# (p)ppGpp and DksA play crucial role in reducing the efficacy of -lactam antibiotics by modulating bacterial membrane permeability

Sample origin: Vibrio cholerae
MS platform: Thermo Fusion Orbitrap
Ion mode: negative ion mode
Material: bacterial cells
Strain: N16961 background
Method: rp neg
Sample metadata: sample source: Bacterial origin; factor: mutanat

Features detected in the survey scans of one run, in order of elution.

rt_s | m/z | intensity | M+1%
246 | 127.870 | 9.0e3 | -
246 | 277.877 | 8.2e3 | -
246 | 535.618 | 7.8e3 | -
246 | 221.903 | 6.8e3 | -
246 | 123.946 | 4.5e3 | -
246 | 124.040 | 4.0e3 | -
246 | 148.939 | 3.4e3 | -
246 | 261.851 | 3.0e3 | -
247 | 466.087 | 3.1e4 | 20
247 | 229.874 | 2.6e4 | -
247 | 257.914 | 2.0e4 | -
247 | 335.891 | 1.8e4 | 19
247 | 135.902 | 1.4e4 | -
247 | 197.902 | 1.2e4 | -
247 | 353.896 | 1.1e4 | -
247 | 199.805 | 9.8e3 | -
247 | 231.871 | 9.8e3 | -
247 | 191.855 | 9.4e3 | -
247 | 209.949 | 8.5e3 | -
247 | 256.893 | 7.2e3 | -
247 | 269.845 | 6.3e3 | -
247 | 307.896 | 5.5e3 | -
247 | 223.963 | 4.8e3 | -
247 | 142.975 | 4.6e3 | -
247 | 158.847 | 4.4e3 | -
247 | 297.901 | 4.1e3 | -
247 | 361.872 | 3.7e3 | -
247 | 232.859 | 3.4e3 | -
247 | 228.963 | 3.1e3 | -
249 | 662.217 | 3.5e4 | 24
249 | 217.866 | 2.8e4 | -
249 | 374.087 | 2.7e4 | -
249 | 589.147 | 7.6e3 | -
249 | 253.827 | 6.8e3 | -
249 | 604.664 | 6.4e3 | -
249 | 192.959 | 4.8e3 | -
249 | 219.863 | 4.6e3 | -
249 | 424.818 | 4.5e3 | -
249 | 339.992 | 4.4e3 | -
249 | 614.652 | 4.4e3 | -
249 | 191.020 | 4.0e3 | -
249 | 690.091 | 3.8e3 | -
249 | 189.871 | 3.8e3 | -
249 | 507.876 | 3.7e3 | -
249 | 158.046 | 3.2e3 | -
251 | 227.894 | 1.1e4 | -
251 | 142.996 | 6.1e3 | -
251 | 292.909 | 6.0e3 | -
251 | 225.927 | 5.6e3 | -
251 | 172.832 | 4.3e3 | -
251 | 403.879 | 4.1e3 | -
251 | 286.908 | 3.1e3 | -
253 | 195.811 | 1.4e4 | -
253 | 259.023 | 1.3e4 | -
253 | 199.025 | 1.2e4 | -
253 | 275.906 | 1.0e4 | -
253 | 163.941 | 1.0e4 | -
253 | 136.863 | 8.4e3 | -
253 | 416.847 | 6.4e3 | -
253 | 421.884 | 6.3e3 | -
253 | 392.868 | 6.1e3 | -
253 | 300.902 | 6.0e3 | -
253 | 325.901 | 5.6e3 | -
253 | 320.865 | 5.2e3 | -
253 | 324.881 | 5.0e3 | -
253 | 163.847 | 4.4e3 | -
253 | 262.912 | 4.2e3 | -
253 | 136.892 | 4.0e3 | -
253 | 88.012 | 4.0e3 | -
253 | 311.944 | 3.6e3 | -
253 | 443.831 | 3.4e3 | -
253 | 330.899 | 2.5e3 | -
254 | 265.851 | 3.6e4 | -
254 | 132.868 | 3.2e4 | -
254 | 207.837 | 3.0e4 | -
254 | 205.840 | 2.9e4 | -
254 | 243.899 | 1.9e4 | -
254 | 164.836 | 1.9e4 | -
254 | 599.647 | 1.5e4 | -
254 | 125.873 | 1.2e4 | -
254 | 209.834 | 9.0e3 | -
254 | 114.990 | 5.9e3 | -
254 | 185.866 | 5.4e3 | -
254 | 365.884 | 5.0e3 | -
254 | 463.896 | 4.8e3 | -
254 | 174.829 | 4.5e3 | -
254 | 384.862 | 4.2e3 | -
254 | 258.819 | 4.1e3 | -
254 | 169.834 | 4.1e3 | -
254 | 196.944 | 3.9e3 | -
254 | 146.931 | 3.5e3 | -
254 | 160.844 | 3.2e3 | -
254 | 168.949 | 3.1e3 | -
256 | 221.843 | 3.3e4 | -
256 | 442.053 | 3.2e4 | -
256 | 192.929 | 2.8e4 | -
256 | 354.106 | 2.6e4 | 18
256 | 197.808 | 1.6e4 | -
256 | 199.007 | 1.3e4 | -
256 | 615.112 | 1.3e4 | -
256 | 307.891 | 1.2e4 | -
256 | 468.508 | 1.1e4 | -
256 | 442.554 | 8.2e3 | -
256 | 400.111 | 7.7e3 | -
256 | 245.895 | 7.1e3 | -
256 | 241.899 | 6.7e3 | -
256 | 242.888 | 5.5e3 | -
256 | 302.899 | 5.3e3 | -
256 | 167.837 | 5.2e3 | -
256 | 143.865 | 4.4e3 | -
256 | 161.850 | 4.4e3 | -
256 | 350.928 | 4.4e3 | -
256 | 201.889 | 3.6e3 | -
256 | 308.916 | 3.5e3 | -
258 | 232.932 | 9.9e3 | -
258 | 248.922 | 8.7e3 | -
258 | 395.126 | 8.6e3 | -
258 | 216.880 | 7.0e3 | -
258 | 226.909 | 6.4e3 | -
258 | 256.822 | 6.2e3 | -
258 | 112.040 | 5.5e3 | -
258 | 186.898 | 4.9e3 | -
258 | 85.029 | 4.2e3 | -
258 | 303.896 | 2.7e3 | -
260 | 214.880 | 3.4e4 | -
260 | 618.147 | 3.4e4 | -
260 | 633.111 | 3.4e4 | 66
260 | 614.638 | 2.8e4 | -
260 | 628.637 | 2.5e4 | 50
260 | 190.018 | 2.4e4 | -
260 | 315.833 | 2.2e4 | -
260 | 259.816 | 2.1e4 | -
260 | 621.122 | 1.9e4 | 40
260 | 607.643 | 1.7e4 | 56
260 | 317.830 | 1.4e4 | -
260 | 644.102 | 1.4e4 | -
260 | 625.630 | 1.3e4 | 45
260 | 649.144 | 1.3e4 | -
260 | 639.628 | 1.2e4 | -
260 | 828.325 | 1.2e4 | -
260 | 141.868 | 7.2e3 | -
260 | 417.102 | 6.8e3 | -
260 | 159.879 | 6.5e3 | -
260 | 671.126 | 6.2e3 | -
260 | 195.855 | 5.8e3 | -
260 | 153.868 | 5.5e3 | -
260 | 182.897 | 5.4e3 | -
260 | 224.909 | 4.7e3 | -
260 | 137.899 | 3.4e3 | -
260 | 113.926 | 3.4e3 | -
261 | 223.840 | 5.6e3 | -
261 | 282.841 | 4.9e3 | -
261 | 161.876 | 4.4e3 | -
261 | 548.656 | 4.0e3 | -
261 | 177.040 | 3.7e3 | -
261 | 146.988 | 3.0e3 | -
263 | 419.016 | 3.8e4 | -
263 | 334.049 | 1.3e4 | -
263 | 216.877 | 9.0e3 | -
263 | 487.003 | 7.8e3 | -
263 | 169.051 | 2.9e3 | -
265 | 312.067 | 1.9e4 | -
265 | 610.630 | 1.6e4 | 46
265 | 99.045 | 8.5e3 | -
265 | 173.045 | 4.9e3 | -
265 | 98.956 | 4.4e3 | -
265 | 324.943 | 3.9e3 | -
265 | 270.971 | 3.2e3 | -
267 | 584.174 | 3.8e4 | 42
267 | 232.059 | 2.7e4 | -
269 | 100.933 | 2.6e4 | -
269 | 346.162 | 2.2e4 | -
269 | 125.035 | 1.7e4 | -
269 | 257.078 | 1.3e4 | -
269 | 162.893 | 3.8e3 | -
269 | 127.002 | 3.6e3 | -
270 | 587.667 | 1.1e4 | -
270 | 147.970 | 3.1e3 | -
270 | 220.147 | 3.1e3 | -
270 | 292.870 | 3.0e3 | -
272 | 90.995 | 1.0e4 | -
272 | 459.647 | 9.2e3 | -
272 | 224.909 | 6.9e3 | -
272 | 172.958 | 4.2e3 | -
272 | 240.903 | 4.1e3 | -
272 | 387.115 | 3.9e3 | -
272 | 73.029 | 3.5e3 | -
272 | 142.975 | 2.9e3 | -
274 | 470.563 | 3.7e4 | -
274 | 286.177 | 2.9e4 | -
274 | 409.006 | 1.8e4 | -
274 | 444.468 | 6.5e3 | -
274 | 170.944 | 6.3e3 | -
274 | 229.937 | 6.1e3 | -
274 | 76.988 | 3.6e3 | -
274 | 281.854 | 3.2e3 | -
276 | 732.260 | 2.1e4 | -
276 | 306.938 | 1.7e4 | -
276 | 91.012 | 1.2e4 | -
276 | 819.020 | 5.8e3 | -
276 | 313.938 | 5.5e3 | -
276 | 370.886 | 4.2e3 | -
276 | 456.879 | 4.1e3 | -
276 | 111.009 | 3.8e3 | -
276 | 186.929 | 3.4e3 | -
276 | 189.871 | 3.2e3 | -
276 | 356.831 | 3.1e3 | -
276 | 291.884 | 3.1e3 | -
277 | 179.035 | 7.0e3 | -
277 | 163.929 | 5.3e3 | -
277 | 112.004 | 4.1e3 | -
277 | 141.018 | 2.9e3 | -
279 | 100.933 | 2.9e4 | -
279 | 216.880 | 5.5e3 | -
279 | 330.899 | 4.3e3 | -
279 | 199.899 | 4.2e3 | -
279 | 510.881 | 4.1e3 | -
279 | 217.850 | 2.8e3 | -
279 | 107.994 | 2.7e3 | -
281 | 524.171 | 2.1e4 | -
281 | 90.993 | 1.9e4 | -
281 | 91.014 | 1.7e4 | -
281 | 244.130 | 1.2e4 | -
281 | 602.672 | 1.2e4 | -
281 | 208.936 | 7.5e3 | -
281 | 187.874 | 5.5e3 | -
281 | 126.881 | 5.5e3 | -
281 | 249.964 | 3.5e3 | -
281 | 140.035 | 3.4e3 | -
281 | 159.007 | 3.2e3 | -
281 | 146.944 | 2.8e3 | -
283 | 163.897 | 6.7e3 | -
283 | 158.847 | 5.0e3 | -
283 | 507.876 | 4.3e3 | -
283 | 424.818 | 4.2e3 | -
283 | 349.912 | 3.5e3 | -
283 | 385.874 | 3.4e3 | -
283 | 254.990 | 2.8e3 | -
285 | 134.988 | 4.5e3 | -
285 | 257.955 | 4.3e3 | -
285 | 176.960 | 4.2e3 | -
285 | 118.992 | 4.1e3 | -
285 | 316.875 | 4.1e3 | -
285 | 88.988 | 3.4e3 | -
286 | 327.118 | 2.0e4 | -
286 | 114.990 | 8.7e3 | -
286 | 344.108 | 8.5e3 | -
286 | 199.098 | 5.1e3 | -
286 | 511.853 | 4.9e3 | -
286 | 144.943 | 4.9e3 | -
286 | 85.029 | 4.5e3 | -
286 | 173.118 | 4.0e3 | -
286 | 271.835 | 3.9e3 | -
286 | 155.035 | 3.5e3 | -
286 | 179.981 | 3.4e3 | -
286 | 163.847 | 3.4e3 | -
286 | 358.047 | 3.0e3 | -
286 | 266.851 | 3.0e3 | -
288 | 535.085 | 3.7e4 | 40
288 | 207.919 | 1.6e4 | -
288 | 136.863 | 8.7e3 | -
288 | 161.850 | 4.3e3 | -
288 | 148.939 | 4.0e3 | -
288 | 599.871 | 3.1e3 | -
290 | 184.916 | 5.6e3 | -
290 | 90.774 | 4.2e3 | -
290 | 128.878 | 3.5e3 | -
290 | 401.853 | 3.5e3 | -
290 | 153.868 | 3.3e3 | -
290 | 289.934 | 3.3e3 | -
290 | 565.048 | 3.2e3 | -
292 | 561.540 | 1.7e4 | 53
292 | 180.900 | 1.5e4 | -
292 | 316.152 | 9.1e3 | -
292 | 388.891 | 6.3e3 | -
292 | 122.894 | 5.9e3 | -
292 | 442.554 | 4.7e3 | -
292 | 115.015 | 4.7e3 | -
292 | 385.880 | 4.1e3 | -
292 | 199.887 | 3.9e3 | -
292 | 196.944 | 3.8e3 | -
292 | 242.888 | 3.2e3 | -
293 | 187.109 | 2.9e4 | -
293 | 187.942 | 1.7e4 | -
293 | 392.868 | 5.7e3 | -
293 | 159.982 | 4.5e3 | -
293 | 68.996 | 4.4e3 | -
293 | 456.861 | 3.8e3 | -
293 | 240.903 | 3.7e3 | -
295 | 91.014 | 1.7e4 | -
295 | 197.890 | 1.1e4 | -
295 | 159.879 | 3.8e3 | -
297 | 172.832 | 5.4e3 | -
297 | 384.862 | 4.2e3 | -
297 | 112.023 | 3.7e3 | -
297 | 269.212 | 3.6e3 | -
297 | 203.056 | 3.1e3 | -
297 | 282.841 | 3.0e3 | -
299 | 245.114 | 1.4e4 | -
299 | 421.221 | 8.2e3 | -
299 | 197.852 | 7.8e3 | -
299 | 91.235 | 6.3e3 | -
299 | 159.986 | 3.4e3 | -
299 | 143.865 | 3.4e3 | -
299 | 344.911 | 2.9e3 | -
300 | 90.993 | 1.8e4 | -
300 | 171.103 | 5.5e3 | -
300 | 146.944 | 3.8e3 | -
302 | 662.158 | 3.4e4 | -
302 | 330.167 | 7.6e3 | -
302 | 238.937 | 6.2e3 | -
302 | 588.898 | 4.8e3 | -
302 | 361.872 | 4.2e3 | -
302 | 214.953 | 4.0e3 | -
302 | 276.924 | 3.6e3 | -
302 | 160.844 | 3.4e3 | -
304 | 325.862 | 1.5e4 | -
304 | 289.886 | 7.3e3 | -
304 | 248.887 | 4.0e3 | -
304 | 356.831 | 3.9e3 | -
304 | 527.872 | 2.8e3 | -
306 | 439.889 | 8.1e3 | -
306 | 201.889 | 4.9e3 | -
306 | 308.916 | 4.3e3 | -
306 | 185.118 | 4.1e3 | -
306 | 125.024 | 3.9e3 | -
306 | 179.981 | 3.2e3 | -
308 | 325.092 | 2.5e4 | -
308 | 140.986 | 1.6e4 | -
308 | 244.986 | 4.4e3 | -
308 | 339.992 | 3.7e3 | -
309 | 171.012 | 2.5e4 | -
309 | 382.054 | 2.5e4 | -
309 | 112.999 | 1.4e4 | -
309 | 90.995 | 1.3e4 | -
309 | 270.971 | 4.5e3 | -
309 | 424.818 | 3.5e3 | -
311 | 227.140 | 3.3e4 | -
311 | 200.998 | 2.8e3 | -
313 | 330.204 | 7.0e3 | -
313 | 416.847 | 5.9e3 | -
313 | 486.903 | 5.6e3 | -
313 | 372.902 | 4.3e3 | -
315 | 134.865 | 2.2e4 | -
315 | 375.878 | 1.4e4 | -
315 | 91.235 | 8.6e3 | -
315 | 167.837 | 5.9e3 | -
315 | 128.878 | 4.7e3 | -
315 | 187.061 | 4.2e3 | -
315 | 141.019 | 4.0e3 | -
315 | 510.881 | 3.5e3 | -
315 | 409.508 | 3.4e3 | -
316 | 750.211 | 2.9e4 | 29
316 | 300.193 | 1.8e4 | -
316 | 783.818 | 1.3e4 | -
316 | 772.192 | 1.0e4 | -
316 | 365.884 | 5.4e3 | -
316 | 169.051 | 4.9e3 | -
316 | 288.937 | 4.7e3 | -
316 | 365.849 | 3.9e3 | -
316 | 143.865 | 3.7e3 | -
316 | 95.025 | 3.2e3 | -
316 | 617.225 | 3.0e3 | -
318 | 132.868 | 2.9e4 | -
318 | 136.863 | 1.1e4 | -
318 | 208.937 | 8.8e3 | -
318 | 198.936 | 5.0e3 | -
318 | 361.872 | 4.7e3 | -
318 | 324.943 | 4.7e3 | -
318 | 146.983 | 4.6e3 | -
318 | 148.939 | 3.9e3 | -
318 | 216.880 | 3.9e3 | -
318 | 303.896 | 3.8e3 | -
318 | 403.879 | 3.7e3 | -
318 | 146.933 | 3.0e3 | -
320 | 100.933 | 2.7e4 | -
320 | 169.834 | 3.7e3 | -
320 | 258.819 | 3.5e3 | -
322 | 551.163 | 1.4e4 | -
322 | 276.055 | 8.8e3 | -
322 | 114.990 | 6.6e3 | -
322 | 403.556 | 6.3e3 | -
322 | 83.050 | 6.3e3 | -
322 | 196.011 | 5.6e3 | -
322 | 181.977 | 4.3e3 | -
322 | 227.967 | 4.2e3 | -
322 | 222.950 | 4.1e3 | -
322 | 113.926 | 4.0e3 | -
322 | 143.108 | 3.0e3 | -
323 | 151.040 | 2.7e3 | -
323 | 242.976 | 2.7e3 | -
325 | 92.008 | 1.0e4 | -
325 | 439.086 | 5.1e3 | -
325 | 118.992 | 4.5e3 | -
325 | 320.904 | 4.0e3 | -
325 | 134.988 | 3.8e3 | -
325 | 185.118 | 3.7e3 | -
327 | 227.104 | 3.8e4 | -
327 | 177.957 | 1.4e4 | -
327 | 292.909 | 5.0e3 | -
